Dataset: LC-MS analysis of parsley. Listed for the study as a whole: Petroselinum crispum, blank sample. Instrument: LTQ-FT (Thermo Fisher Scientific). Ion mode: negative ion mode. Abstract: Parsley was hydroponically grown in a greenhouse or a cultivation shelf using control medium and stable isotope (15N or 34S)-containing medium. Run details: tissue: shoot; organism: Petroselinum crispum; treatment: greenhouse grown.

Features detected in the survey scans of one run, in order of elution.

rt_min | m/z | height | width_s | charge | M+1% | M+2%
46.94 | 929.2935 | 2.4e4 | 16 | 1 | 32 | -
46.94 | 1381.2171 | 2.2e4 | 16 | - | - | -
46.94 | 1081.3413 | 2.1e4 | 19 | 1 | 48 | -
46.94 | 926.2225 | 1.9e4 | 15 | 1 | 38 | -
46.97 | 1223.3027 | 4.0e4 | 15 | 2 | 162 | -
46.97 | 465.2709 | 3.8e4 | 15 | - | - | -
46.97 | 721.3678 | 3.2e4 | 13 | 1 | 31 | -
46.97 | 480.4474 | 2.2e4 | 22 | - | - | -
46.97 | 613.8964 | 2.1e4 | 25 | - | - | -
47.01 | 963.2772 | 8.6e4 | 16 | 1 | 58 | 19
47.01 | 1059.4297 | 3.0e4 | 13 | 1 | 37 | -
47.01 | 1469.3851 | 2.9e4 | 18 | 2 | 137 | -
47.01 | 1470.8891 | 2.0e4 | 22 | - | - | -
47.05 | 581.6065 | 2.9e4 | 13 | - | - | -
47.08 | 656.1466 | 5.6e4 | 19 | 1 | 33 | -
47.08 | 565.3234 | 3.3e4 | 18 | 1 | 38 | -
47.08 | 593.1335 | 3.3e4 | 27 | - | - | -
47.08 | 581.5954 | 3.0e4 | 20 | - | - | -
47.08 | 650.0172 | 2.6e4 | 26 | - | - | -
47.08 | 629.1277 | 2.3e4 | 23 | 1 | 42 | -
47.08 | 1187.8114 | 2.1e4 | 18 | - | - | -
47.08 | 639.1413 | 2.1e4 | 13 | - | - | -
47.08 | 727.1727 | 2.1e4 | 22 | 1 | 30 | -
47.08 | 613.9063 | 2.1e4 | 28 | - | - | -
47.08 | 1019.3036 | 1.8e4 | 19 | - | - | -
47.08 | 736.6845 | 1.7e4 | 28 | - | - | -
47.12 | 1009.3197 | 6.7e4 | 22 | 1 | 53 | -
47.12 | 299.0564 | 6.1e4 | 25 | - | - | -
47.12 | 841.4074 | 3.7e4 | 28 | 1 | 47 | -
47.16 | 1190.3203 | 7.4e4 | 23 | 1 | 21 | 10
47.16 | 581.5628 | 3.0e4 | 20 | - | - | -
47.16 | 649.9798 | 2.6e4 | 16 | - | - | -
47.16 | 690.6095 | 2.0e4 | 21 | - | - | -
47.20 | 623.2556 | 4.5e4 | 16 | 1 | 25 | -
47.20 | 649.9920 | 2.9e4 | 41 | - | - | -
47.20 | 613.8817 | 2.4e4 | 20 | - | - | -
47.20 | 987.3367 | 2.1e4 | 12 | - | - | -
47.23 | 1011.3360 | 4.6e4 | 24 | 1 | 53 | -
47.23 | 783.3654 | 3.7e4 | 51 | 1 | 36 | -
47.23 | 581.5700 | 3.3e4 | 33 | - | - | -
